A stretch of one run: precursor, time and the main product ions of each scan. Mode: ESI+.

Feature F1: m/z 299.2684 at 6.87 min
81.076	54
83.091	37
93.076	48
95.091	100
97.107	33
107.090	40
109.106	55
121.106	45
133.106	42
135.122	35

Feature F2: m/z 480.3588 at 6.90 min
86.102	25
104.112	62
125.004	42
149.100	11
165.096	40
181.030	37
184.077	100
231.143	9
240.102	37
425.341	9

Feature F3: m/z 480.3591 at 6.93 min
104.112	54
109.105	12
125.005	29
149.102	16
165.095	100
181.028	15
184.078	88
205.126	15
240.103	26
355.219	11

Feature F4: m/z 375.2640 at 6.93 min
123.048	20
149.065	16
151.080	100
152.083	13
163.079	16
177.095	13
191.112	23
205.126	16
337.206	15
355.217	9

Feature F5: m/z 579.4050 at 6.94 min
135.122	13
141.023	56
187.152	15
241.199	27
255.215	20
259.209	14
367.339	100
368.342	40
385.348	55
386.353	19

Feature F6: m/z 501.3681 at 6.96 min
348.292	38
349.295	16
498.328	86
499.336	54
499.377	100

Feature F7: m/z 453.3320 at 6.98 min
115.041	100
119.089	16
121.106	17
123.049	15
137.062	29
149.100	14
165.096	13
205.127	18
361.283	14
451.293	14

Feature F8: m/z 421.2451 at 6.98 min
95.091	20
146.986	83
159.122	16
203.049	39
221.058	53
321.148	100
322.148	19
337.206	43
355.223	19
419.185	47

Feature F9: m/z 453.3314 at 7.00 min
95.089	35
115.042	100
119.091	33
135.123	31
137.065	43
147.122	28
165.093	58
191.116	24
317.249	59
357.281	41

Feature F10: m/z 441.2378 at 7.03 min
93.076	38
109.108	36
121.106	33
149.101	58
165.095	100
175.114	35
189.130	89
201.167	37
205.124	33
337.209	33

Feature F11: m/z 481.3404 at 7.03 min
104.112	33
149.101	41
165.094	100
177.092	30
184.073	31
187.040	39
224.096	90
236.079	34
317.248	86
479.313	31

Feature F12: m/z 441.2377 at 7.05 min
95.092	29
123.122	22
147.122	27
149.101	100
151.081	26
165.096	67
189.132	55
203.108	24
203.143	21
337.207	20

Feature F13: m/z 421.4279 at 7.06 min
81.076	9
84.087	50
95.090	14
123.122	100
197.085	55
231.107	11
337.207	9
348.327	24
349.331	12
404.393	16

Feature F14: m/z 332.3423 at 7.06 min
91.060	64
240.272	100
241.275	15

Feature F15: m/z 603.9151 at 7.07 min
103.079	15
117.095	27
131.074	95
149.137	12
244.041	12
425.342	12
570.372	100
570.870	24

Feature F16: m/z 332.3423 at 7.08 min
91.059	94
92.064	8
240.272	100
241.277	18

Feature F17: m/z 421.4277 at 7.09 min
81.076	11
84.087	60
85.091	10
95.093	10
123.122	100
124.125	17
140.149	10
348.330	24
371.298	15
404.392	29

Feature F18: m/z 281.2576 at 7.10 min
81.076	6
91.061	8
133.105	8
147.122	8
149.028	100
150.030	9

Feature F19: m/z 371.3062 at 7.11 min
105.076	52
107.090	52
119.090	51
133.105	55
135.122	63
147.121	80
149.137	77
161.138	100
215.183	74
261.189	56

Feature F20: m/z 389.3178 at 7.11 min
119.091	28
133.107	36
135.122	39
147.121	50
149.137	39
159.121	31
161.137	44
175.151	31
215.184	29
371.296	100

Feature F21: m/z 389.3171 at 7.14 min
109.108	49
135.122	47
147.121	67
149.137	62
161.137	59
175.152	38
201.166	35
215.183	43
225.046	52
371.295	100

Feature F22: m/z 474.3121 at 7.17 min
109.108	11
131.073	19
133.109	13
165.095	29
189.131	14
201.095	23
261.162	14
281.148	15
438.294	100
438.795	43

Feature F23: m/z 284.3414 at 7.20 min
95.092	7
208.886	8
226.195	16
228.899	8
282.253	100

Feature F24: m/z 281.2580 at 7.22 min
93.076	19
95.091	20
97.033	28
107.090	21
109.071	23
211.172	24
223.173	27
225.189	100
226.191	19
239.206	25

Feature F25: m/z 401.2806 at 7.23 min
109.107	5
133.106	4
135.120	5
149.139	5
151.080	100
152.084	13
177.095	10
191.110	34
205.127	18
206.131	5

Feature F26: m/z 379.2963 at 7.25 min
123.049	100
124.052	11
149.064	5
361.278	18

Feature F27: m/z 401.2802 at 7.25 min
135.121	7
147.121	6
149.139	5
151.080	100
152.085	9
161.137	5
177.097	5
191.111	45
192.115	5
205.127	22

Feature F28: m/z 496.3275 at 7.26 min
98.990	83
155.013	100
163.151	53
165.096	65
184.078	82
449.258	54
493.329	82
494.292	61
494.327	68

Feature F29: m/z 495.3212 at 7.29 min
98.991	26
155.014	100
165.093	29
184.081	23
447.252	40
449.278	26
493.292	41
493.336	53

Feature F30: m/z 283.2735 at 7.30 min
81.075	52
83.091	82
93.075	69
95.091	67
97.106	65
107.090	80
121.106	88
135.121	100
149.136	69
281.250	70

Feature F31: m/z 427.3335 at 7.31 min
135.121	6
151.080	100
152.084	10
177.094	6
191.110	23
205.126	12
324.330	33
325.331	6
339.223	13
357.234	8

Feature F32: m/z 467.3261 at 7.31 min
194.130	9
317.248	100
318.251	21
465.295	6

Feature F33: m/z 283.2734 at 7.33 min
81.076	66
83.091	81
93.075	78
95.091	78
97.070	53
97.107	77
107.090	87
121.106	87
135.121	100
149.137	73

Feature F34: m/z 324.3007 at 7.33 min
79.059	24
81.076	76
93.075	34
95.090	100
107.091	29
109.106	59
121.106	26
133.105	31
135.120	29
306.281	92

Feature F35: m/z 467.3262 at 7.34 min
149.101	5
151.080	7
173.058	5
194.130	9
317.248	100
318.249	24
465.250	4
465.300	17

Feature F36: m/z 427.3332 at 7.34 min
135.121	7
151.080	100
152.083	11
165.094	8
191.111	17
205.127	9
324.328	50
325.334	9
339.223	14
357.235	14

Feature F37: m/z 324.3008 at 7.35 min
67.061	33
81.076	77
93.076	27
95.091	100
107.091	28
109.107	49
133.106	24
186.226	91
306.282	76
307.268	26

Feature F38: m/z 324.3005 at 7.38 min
67.060	5
81.076	13
95.091	21
109.107	8
133.107	5
184.212	11
186.226	100
187.230	7
306.284	16
307.270	5

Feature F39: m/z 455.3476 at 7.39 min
115.041	100
163.149	15
165.096	20
350.353	21
363.287	20
453.261	26

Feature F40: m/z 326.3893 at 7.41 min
81.076	5
95.092	7
184.210	13
186.226	100
187.229	12
306.281	5

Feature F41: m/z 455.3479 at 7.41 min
115.042	100
121.105	32
149.098	25
161.138	30
165.095	20
183.119	19
350.341	25

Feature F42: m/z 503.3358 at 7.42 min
91.060	10
122.031	16
131.075	32
467.310	100
467.810	46
468.318	19
500.382	12
501.354	32

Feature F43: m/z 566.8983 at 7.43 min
103.041	40
108.093	42
117.097	82
165.096	89
175.134	100
535.310	83
540.366	56
564.362	47

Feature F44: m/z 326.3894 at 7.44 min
81.075	6
95.090	9
184.209	12
186.225	100
187.228	11
306.280	6

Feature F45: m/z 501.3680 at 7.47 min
337.276	10
467.315	16
467.807	10
498.363	14
499.281	10
499.330	20
499.374	100

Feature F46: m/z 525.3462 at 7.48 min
104.114	18
117.096	8
175.139	11
184.077	100
233.182	8
341.306	12
389.218	14
496.337	11
496.822	9
505.299	7

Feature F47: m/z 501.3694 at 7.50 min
117.097	29
131.077	27
467.312	21
499.333	55
499.375	100

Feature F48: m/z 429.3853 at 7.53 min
137.101	4
163.083	4
165.096	100
166.098	11
205.125	4

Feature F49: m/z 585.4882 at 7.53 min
95.092	12
131.074	20
261.224	24
279.235	100
280.240	20
297.242	22
547.348	11
567.468	10
583.357	39
583.860	21

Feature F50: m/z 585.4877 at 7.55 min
109.108	14
121.104	11
131.076	12
217.197	11
261.224	23
279.234	100
280.237	23
297.245	23
583.356	42
583.858	19

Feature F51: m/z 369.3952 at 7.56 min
145.107	5
324.328	100
325.331	34
369.390	27

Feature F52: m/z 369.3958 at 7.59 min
324.330	100
325.333	23

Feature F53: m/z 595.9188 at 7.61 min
103.043	31
117.096	100
157.128	28
175.137	63
233.177	31
313.196	28
361.184	37
389.254	31
477.269	27
593.346	52

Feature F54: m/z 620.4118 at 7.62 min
103.045	29
117.096	54
133.088	20
165.096	100
175.136	29
477.988	27
521.289	20
540.002	52
558.018	21
591.386	25

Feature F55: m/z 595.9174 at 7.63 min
99.083	44
103.044	38
117.095	100
157.124	44
175.135	78
361.187	44
462.270	34
477.259	30
569.376	34
593.348	42

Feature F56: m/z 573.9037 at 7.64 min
103.043	79
115.080	44
117.096	85
175.137	100
233.175	60
276.069	82
317.159	50
371.242	57
375.203	71
547.873	44

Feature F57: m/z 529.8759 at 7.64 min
131.075	30
175.139	8
496.333	100
496.828	32
497.330	11

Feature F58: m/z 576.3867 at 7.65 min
115.080	36
117.095	100
157.126	42
175.137	74
276.073	51
317.164	36
433.249	41
491.283	45
547.362	64
549.338	43

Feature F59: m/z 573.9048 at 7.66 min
99.086	46
103.046	46
117.095	100
161.086	52
175.137	67
276.070	39
433.240	49
491.285	42
547.365	42
549.321	40

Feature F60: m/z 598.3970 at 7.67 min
99.085	42
117.102	54
131.077	69
175.136	52
337.261	46
361.183	44
389.248	53
462.267	100

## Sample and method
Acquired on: impact
Method: LC-MS C18 positive ESI, maXis Impact
Run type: pooled QC
